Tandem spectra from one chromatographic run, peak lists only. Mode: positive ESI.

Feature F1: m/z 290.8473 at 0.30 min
100.075|7;104.109|8;110.072|9;122.924|100;124.922|13;146.092|23;147.086|8;182.092|7
200.106|18;212.094|10;219.128|9;230.110|12;272.119|9;274.129|10

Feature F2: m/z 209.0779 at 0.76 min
105.033|6;107.049|7;108.080|21;110.060|37;116.049|23;144.045|51;145.053|9;148.039|11
149.106|7;162.055|100;162.086|7;163.056|15;164.066|6;174.982|7

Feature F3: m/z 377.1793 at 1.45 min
95.087|4;108.082|4;120.082|5;136.075|7;166.061|4;261.156|5;279.140|8;299.165|9
359.151|5;377.179|100

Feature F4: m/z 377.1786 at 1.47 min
70.066|5;116.069|4;123.080|4;136.077|3;149.056|4;181.086|6;195.115|5;259.115|4
279.144|7;280.155|3;293.092|4;317.169|3;359.171|4;377.178|100

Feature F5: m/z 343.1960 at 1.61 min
86.094|5;140.106|5;147.088|4;182.089|5;198.109|5;199.118|5;224.123|7;225.129|9
226.992|6;282.118|6;283.167|5;325.190|11;341.207|9;343.197|100

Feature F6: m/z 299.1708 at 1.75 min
123.079|6;136.078|7;137.095|5;154.096|8;162.054|5;164.082|9;172.110|6;182.093|5
199.119|8;213.134|8;226.047|8;281.158|11;297.139|5;299.171|100

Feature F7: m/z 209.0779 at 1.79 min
92.051|4;116.050|19;134.059|14;144.045|34;145.047|4;148.040|6;162.055|100;163.057|10

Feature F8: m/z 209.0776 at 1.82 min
116.050|20;117.052|6;134.059|13;144.045|29;148.041|6;162.055|100;163.058|8

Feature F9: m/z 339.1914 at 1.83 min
101.058|11;107.085|4;139.087|5;151.084|4;169.020|4;177.102|4;178.100|4;180.105|3
181.082|6;239.104|4;239.138|26;282.030|4;337.196|7;339.191|100

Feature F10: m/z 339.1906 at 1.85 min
123.079|9;124.039|5;129.102|5;136.077|6;139.086|9;144.082|6;151.008|6;164.072|10
179.067|5;181.087|6;219.114|5;239.139|49;337.180|13;339.192|100

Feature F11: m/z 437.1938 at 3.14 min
134.059|9;165.092|7;209.072|7;211.092|7;251.133|7;253.107|8;267.121|18;277.121|21
289.122|7;307.128|10;319.130|9;337.148|14;435.196|10;437.194|100

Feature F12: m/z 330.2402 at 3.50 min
84.082|22;86.096|20;116.110|24;120.082|22;123.082|27;124.077|80;126.092|24;133.076|27
146.061|19;171.150|38;223.146|49;233.131|100;241.156|28;328.191|30

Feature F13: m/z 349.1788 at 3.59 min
84.082|3;110.073|3;149.071|9;180.103|4;231.117|4;249.126|66;250.128|9;349.179|100

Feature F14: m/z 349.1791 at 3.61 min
149.072|9;249.126|51;250.129|8;251.135|2;349.179|100

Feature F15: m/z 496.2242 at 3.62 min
110.072|4;180.102|5;251.128|5;253.143|5;265.108|9;272.119|7;273.124|5;295.115|4
338.143|5;353.165|100;354.169|26;479.250|14;494.252|7;496.232|5

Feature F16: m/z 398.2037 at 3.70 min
98.097|100;99.101|10;110.072|5;180.104|13;239.152|5;282.222|7;283.229|4;300.235|58
301.240|10;395.222|6;396.233|6

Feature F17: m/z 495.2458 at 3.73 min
84.083|5;126.092|7;129.104|7;166.087|7;168.103|6;180.105|22;182.084|7;291.173|5
353.165|62;354.169|13;381.181|5;437.241|19;493.232|7;495.247|100

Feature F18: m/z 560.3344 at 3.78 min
130.087|63;133.086|94;137.064|41;155.074|40;168.105|79;177.113|42;180.104|100;201.130|39
217.085|44;236.094|42;347.163|57;353.166|50;543.312|60;558.257|60

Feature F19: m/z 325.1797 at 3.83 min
83.086|34;91.055|10;108.082|9;122.061|12;126.093|88;136.077|100;137.063|28;138.065|7
150.058|11;164.073|62;165.056|21;180.106|27;182.083|52;323.204|8

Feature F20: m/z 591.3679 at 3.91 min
87.045|7;89.061|68;120.082|7;130.087|7;133.088|100;134.090|11;168.105|7;177.114|35
180.105|22;267.161|12;290.138|10;303.177|7;305.188|7;588.306|7

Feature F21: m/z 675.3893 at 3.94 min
87.045|24;89.061|70;99.047|25;111.046|28;133.087|100;155.072|39;173.085|15;177.113|38
180.104|25;199.099|17;343.171|88;344.178|16;673.361|21;675.384|14

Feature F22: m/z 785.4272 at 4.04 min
133.089|1;180.105|1;305.191|1;785.427|100

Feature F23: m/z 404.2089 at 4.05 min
89.062|7;99.046|7;126.093|14;151.078|8;166.089|7;168.104|16;180.105|25;181.106|7
375.202|7;391.199|11;401.699|10;402.202|7;402.231|6;404.208|100

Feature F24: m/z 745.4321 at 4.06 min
133.087|1;180.105|4;196.100|1;305.189|1;415.198|1;742.403|5;743.400|2;745.432|100

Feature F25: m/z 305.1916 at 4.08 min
83.085|5;95.087|5;108.083|11;120.082|10;121.091|8;124.078|11;126.093|12;138.093|24
162.094|6;166.090|12;180.105|100;181.108|13;245.169|6

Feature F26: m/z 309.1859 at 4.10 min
83.087|47;124.077|8;126.093|100;138.094|40;148.079|6;150.094|8;166.089|81;180.105|6
193.099|7;247.150|12;249.165|9;263.180|7;291.175|23;307.157|9

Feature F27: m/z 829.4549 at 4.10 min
116.072|1;120.081|1;126.093|1;133.088|2;180.107|2;210.115|1;277.125|1;293.187|1
301.166|1;303.175|1;305.190|2;413.221|1;827.397|1;829.455|100

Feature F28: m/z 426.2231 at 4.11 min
87.046|16;89.062|28;99.047|15;111.046|17;126.094|13;133.088|21;144.082|8;150.093|11
166.092|11;168.105|11;180.105|100;181.107|12;210.117|13;426.223|50

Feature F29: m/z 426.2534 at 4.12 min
87.046|7;89.061|14;99.046|7;111.045|6;126.093|6;133.089|10;150.095|5;155.073|4
166.090|4;180.105|100;181.108|12;210.118|4

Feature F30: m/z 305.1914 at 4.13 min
95.087|8;108.083|13;120.083|10;121.090|8;124.077|15;138.094|20;162.095|7;166.089|16
180.105|100;181.108|9;245.169|17

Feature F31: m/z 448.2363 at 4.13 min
126.094|10;141.068|9;152.073|9;168.104|10;180.105|43;181.109|8;229.138|7;230.140|7
301.161|23;302.163|55;303.165|9;445.240|28;446.250|8;448.236|100

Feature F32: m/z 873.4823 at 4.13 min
89.062|1;133.087|1;168.102|1;180.107|3;181.107|1;198.090|1;293.189|1;305.191|3
347.166|1;387.189|1;444.262|1;502.262|1;564.304|1;873.482|100

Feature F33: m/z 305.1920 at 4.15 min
95.088|9;108.083|14;120.083|10;121.091|9;124.078|18;138.094|21;162.095|9;166.089|13
167.097|4;180.105|100;181.109|10;245.170|18

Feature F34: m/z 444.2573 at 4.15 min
150.058|23;152.074|21;166.090|10;168.105|20;180.106|11;227.123|11;229.138|9;283.149|12
299.146|16;301.161|100;302.163|21;317.156|41;319.170|9;444.257|21

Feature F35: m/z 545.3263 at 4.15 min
87.045|12;89.061|43;111.046|16;126.093|13;133.088|49;166.089|11;168.104|17;180.106|58
196.111|57;244.133|11;256.135|100;257.137|14;305.189|11;542.286|13

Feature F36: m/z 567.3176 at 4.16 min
87.046|11;89.061|54;111.045|12;113.062|8;133.088|55;137.063|11;155.073|13;177.116|19
180.105|30;287.153|8;564.302|23;564.804|12;565.302|11;567.310|100

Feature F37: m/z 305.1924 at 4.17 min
95.087|8;108.083|15;120.083|9;121.090|8;124.078|19;138.094|21;162.095|8;166.090|16
167.096|4;180.106|100;181.109|10;245.170|18

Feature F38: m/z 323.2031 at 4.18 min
95.088|8;108.083|76;120.083|5;121.091|6;124.078|13;138.094|21;150.094|9;156.105|11
162.094|6;166.090|21;168.105|41;180.105|100;181.110|10;245.170|21

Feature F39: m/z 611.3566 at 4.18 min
89.062|5;133.089|5;180.106|5;344.179|4;345.189|37;346.192|8;470.275|47;471.278|15
486.271|34;487.274|11;608.329|15;608.831|9;609.334|8;611.348|100

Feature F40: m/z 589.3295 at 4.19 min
87.046|10;89.061|40;111.046|9;133.089|48;137.063|8;155.073|11;177.116|16;180.106|17
199.100|7;305.192|8;586.316|25;586.818|13;587.318|8;589.324|100

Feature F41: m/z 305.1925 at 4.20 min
95.087|10;108.083|16;120.083|11;121.091|9;124.078|18;138.094|20;162.095|9;166.090|15
167.096|5;180.106|100;181.109|9;245.170|17

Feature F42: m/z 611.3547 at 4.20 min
89.061|6;133.088|9;166.090|4;180.105|6;345.189|51;346.192|12;470.275|64;471.279|20
486.270|46;487.273|14;608.328|10;608.830|8;609.335|7;611.350|100

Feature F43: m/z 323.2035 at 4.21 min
95.088|8;108.083|79;109.087|6;120.083|6;124.078|12;138.094|20;150.094|7;156.105|14
162.095|5;166.090|23;168.105|47;180.106|100;181.109|10;245.171|21

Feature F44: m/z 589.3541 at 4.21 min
87.046|11;89.061|68;111.047|15;133.089|100;137.062|12;155.074|19;168.105|12;177.116|23
180.106|41;298.137|10;305.192|14;586.314|17;586.818|10;587.316|20

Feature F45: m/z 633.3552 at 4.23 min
89.061|6;133.089|8;343.173|39;344.181|100;345.184|10;469.268|21;512.250|16;630.343|8
630.845|5;633.351|35

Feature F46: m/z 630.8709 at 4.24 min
87.046|16;89.061|84;111.046|13;133.089|100;137.062|14;155.073|24;177.115|34;180.106|27
199.100|16;243.128|13;305.191|14;343.173|17;393.219|14;437.244|16

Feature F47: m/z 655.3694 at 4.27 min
87.045|6;89.061|26;111.046|5;133.089|38;137.063|4;155.074|5;177.116|13;243.128|4
287.155|4;437.245|4;652.356|18;652.857|12;653.359|7;655.365|100

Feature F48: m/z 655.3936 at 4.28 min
87.046|15;89.061|61;111.046|11;131.073|11;133.089|100;137.062|11;155.073|15;177.116|29
180.105|11;199.102|9;243.130|9;652.356|29;652.859|23;653.356|12

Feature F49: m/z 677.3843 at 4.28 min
87.045|3;89.062|12;133.089|20;155.074|3;177.116|8;180.106|3;349.192|2;393.220|3
437.244|4;481.272|3;674.371|18;674.871|12;675.372|5;677.379|100

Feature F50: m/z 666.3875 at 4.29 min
89.061|71;133.089|100;177.116|27;180.105|51;205.092|21;217.109|17;261.136|30;305.164|39
349.191|38;393.219|38;437.247|55;481.274|46;525.299|44;569.326|25

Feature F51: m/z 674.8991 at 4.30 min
87.046|18;89.061|66;111.046|11;131.073|9;133.089|100;137.062|14;155.074|14;175.101|9
177.116|28;180.106|11;199.100|9;331.181|10;437.244|11;481.273|12

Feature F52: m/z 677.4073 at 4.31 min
87.045|13;89.062|70;111.046|13;133.089|100;137.062|10;155.073|13;177.116|32;180.106|14
243.128|8;287.155|8;331.182|8;674.371|32;674.873|18;675.377|10

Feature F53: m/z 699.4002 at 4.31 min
87.046|3;89.062|15;133.089|23;155.075|3;177.116|9;180.106|2;393.217|2;437.245|4
481.273|3;525.298|3;696.384|15;696.886|10;697.385|6;699.393|100

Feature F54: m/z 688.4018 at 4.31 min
89.062|33;133.089|53;177.116|18;180.106|18;305.165|20;344.181|33;393.218|25;437.248|33
468.261|87;469.264|32;481.275|33;525.300|23;593.347|100;594.350|45

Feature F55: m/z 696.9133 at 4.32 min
87.046|15;89.062|57;111.046|10;133.089|100;137.063|8;155.074|12;175.101|8;177.116|40
180.106|13;287.156|10;393.219|9;437.247|10;481.270|11;525.299|9

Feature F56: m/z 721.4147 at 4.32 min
89.062|7;133.089|12;177.116|4;305.164|2;349.191|2;393.217|2;437.247|3;481.273|3
525.301|2;718.398|12;718.901|10;719.401|5;719.903|2;721.406|100

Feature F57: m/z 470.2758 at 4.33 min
126.094|5;166.090|9;180.106|5;285.167|5;344.182|7;345.190|100;346.193|22;470.276|53

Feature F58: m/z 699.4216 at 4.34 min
87.046|14;89.062|50;111.047|11;133.089|100;134.094|8;137.063|10;155.074|11;177.116|37
180.106|12;199.100|11;393.218|8;696.382|29;696.888|16;697.387|12

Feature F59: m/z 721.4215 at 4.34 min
87.046|13;89.062|50;131.074|9;133.089|100;137.063|9;155.073|10;177.116|39;180.106|10
199.102|10;437.244|11;481.273|14;718.400|46;718.900|34;719.401|15

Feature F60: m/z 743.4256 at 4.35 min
87.046|2;89.062|7;133.089|12;177.117|4;349.191|2;393.217|2;437.247|3;481.274|3
525.299|3;569.327|2;740.412|13;740.915|10;741.414|5;743.421|100

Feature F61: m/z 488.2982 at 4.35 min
110.074|5;178.102|23;180.106|6;184.113|6;196.113|100;197.116|12;488.298|18

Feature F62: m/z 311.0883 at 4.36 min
92.052|18;108.047|38;141.056|4;154.065|10;155.072|7;156.015|38;156.080|100;157.083|7
173.063|8;218.028|10;230.085|5;245.109|12;311.088|17

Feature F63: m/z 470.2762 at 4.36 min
126.094|5;166.090|9;180.106|6;344.183|6;345.190|100;346.193|23;470.276|50

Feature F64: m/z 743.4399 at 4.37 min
87.046|13;89.062|58;133.089|100;137.062|10;155.074|11;175.100|10;177.116|36;180.107|18
311.089|26;321.189|10;481.274|9;740.415|37;740.910|29;741.412|14

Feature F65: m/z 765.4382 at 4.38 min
87.046|3;89.062|11;133.089|21;175.100|2;177.116|9;180.106|3;311.089|4;349.191|3
481.273|3;569.328|3;762.426|10;762.929|9;763.431|4;765.436|100

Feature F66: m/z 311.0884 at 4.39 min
92.051|19;108.047|40;141.056|5;154.065|11;155.072|6;156.015|37;156.080|100;157.083|6
173.062|9;218.028|8;230.086|5;245.109|10;311.089|15

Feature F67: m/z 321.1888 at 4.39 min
83.087|18;108.083|84;126.094|37;136.079|78;150.095|100;151.098|10;168.106|73;169.109|9
178.090|32;194.120|8;196.101|26;233.171|7;261.164|7;275.180|7

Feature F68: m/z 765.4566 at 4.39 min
87.046|11;89.062|59;131.073|9;133.090|100;134.093|10;155.073|12;177.117|32;180.107|17
311.087|19;437.246|10;569.329|10;762.431|31;762.928|19;763.427|10

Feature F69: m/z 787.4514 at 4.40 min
87.045|3;89.062|12;133.089|22;177.116|9;180.106|5;349.194|3;437.243|4;481.273|3
525.300|3;569.325|3;784.439|8;784.944|9;785.441|5;787.449|100

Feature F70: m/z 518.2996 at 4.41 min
126.094|5;166.090|22;168.106|4;180.106|18;196.103|4;303.178|11;315.179|7;334.209|5
357.191|15;375.202|68;376.204|17;500.288|100;501.291|34;502.294|6

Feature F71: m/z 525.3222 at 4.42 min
87.046|23;89.062|66;111.046|12;113.063|12;126.095|13;133.089|100;155.073|18;168.105|22
177.114|13;180.106|69;194.125|10;222.080|16;293.193|12;481.274|15

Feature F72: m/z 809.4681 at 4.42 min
87.046|3;89.062|10;133.089|25;177.116|7;180.106|5;349.194|2;420.238|3;437.247|3
481.277|3;569.328|3;806.454|7;806.956|7;807.450|4;809.462|100

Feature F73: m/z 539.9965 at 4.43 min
87.046|27;89.061|98;111.047|15;113.062|12;133.089|100;134.094|15;137.064|14;155.074|18
168.106|19;177.116|35;180.107|51;393.216|10;481.276|12;525.298|13

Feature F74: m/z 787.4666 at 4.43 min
89.062|55;133.089|100;137.062|15;168.106|16;177.116|37;180.106|68;295.152|17;305.190|19
311.089|17;420.234|27;481.274|12;784.438|23;784.939|20;785.424|12

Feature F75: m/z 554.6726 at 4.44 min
87.046|23;89.062|80;99.046|13;111.047|12;113.063|14;126.096|11;133.089|100;137.063|20
168.106|23;177.116|35;180.107|63;181.109|11;437.247|13;481.273|15

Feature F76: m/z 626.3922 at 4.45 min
89.061|26;133.089|38;177.116|16;180.106|59;301.162|15;343.175|16;344.182|38;377.183|12
468.261|100;469.264|29;593.349|74;594.352|27;623.049|48;624.053|12

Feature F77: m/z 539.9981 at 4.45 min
87.046|17;89.062|45;126.094|16;133.089|51;137.062|10;166.090|17;168.107|26;177.119|13
180.107|80;181.107|13;236.097|100;237.101|13;293.190|10;537.315|11

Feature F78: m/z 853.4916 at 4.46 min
89.062|13;131.074|4;133.089|25;155.074|3;177.117|9;180.108|8;420.239|5;430.345|5
569.330|3;613.356|5;850.474|7;850.983|5;851.483|6;853.491|100

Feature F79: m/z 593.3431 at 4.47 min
343.171|41;344.179|84;345.185|49;346.189|8;468.258|17;469.264|17;470.273|100;471.277|22
593.343|35

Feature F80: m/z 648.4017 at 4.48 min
87.044|16;89.062|50;102.069|16;124.082|29;133.088|84;155.102|20;168.104|24;177.115|30
180.104|100;303.175|18;343.173|22;377.175|26;502.261|17;645.371|17

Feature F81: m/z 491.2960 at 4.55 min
89.059|6;180.101|17;396.325|55;397.328|9;414.335|100;415.339|20

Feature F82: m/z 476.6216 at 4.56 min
89.060|7;123.080|8;124.078|9;126.090|14;133.085|8;133.100|8;138.092|7;168.100|15
173.134|8;180.101|100;181.102|12;255.118|10;474.282|7;474.322|7

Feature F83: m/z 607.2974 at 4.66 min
89.057|11;102.065|5;124.075|10;133.083|18;177.108|9;180.097|100;181.100|8;301.148|5
303.163|44;304.166|8;315.127|6;317.141|28;318.145|6

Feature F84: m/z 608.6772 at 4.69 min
89.056|5;124.073|5;133.081|9;180.095|100;181.099|10;182.111|10;303.159|36;304.162|6
305.175|4;307.190|9;317.138|22;318.142|4

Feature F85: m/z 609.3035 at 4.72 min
180.095|100;181.098|12;182.109|5;303.158|34;304.161|7;307.189|4;317.137|7;484.225|5

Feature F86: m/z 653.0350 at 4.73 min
89.056|75;102.063|32;124.075|36;133.081|100;144.071|17;146.087|20;155.093|15;168.095|22
177.105|44;180.094|63;182.110|21;221.130|18;329.171|15;359.114|15

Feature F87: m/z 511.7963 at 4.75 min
73.026|19;87.042|15;89.057|100;102.065|28;124.078|27;125.057|14;126.088|12;133.082|95
168.097|27;177.107|52;180.097|83;209.072|18;223.091|13;267.120|13

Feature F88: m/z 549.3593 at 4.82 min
299.185|47;300.192|100;301.195|20;424.272|12;425.279|20;426.284|7;549.359|30

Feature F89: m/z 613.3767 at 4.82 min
89.062|13;102.070|7;124.084|7;133.090|19;177.117|8;180.107|100;181.110|12;305.194|5

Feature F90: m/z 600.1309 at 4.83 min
73.031|16;80.057|13;87.046|13;89.062|60;102.070|34;124.084|33;133.090|100;144.081|15
146.098|9;166.095|8;168.109|8;177.117|44;180.106|14;221.146|11

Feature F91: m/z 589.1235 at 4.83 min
73.031|9;80.057|12;89.062|26;102.070|16;124.084|12;133.090|49;177.118|17;180.108|13
299.149|32;344.184|8;464.230|18;466.248|100;467.249|24;468.262|16

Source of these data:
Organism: Homo sapiens
Mass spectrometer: maXis
Run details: extract: 90% ethanol, resuspended in 50% methanol; material: feces (swab extract); method: C18 RP-UHPLC, positive ESI, Bruker maXis Impact HD
Study: feeding study
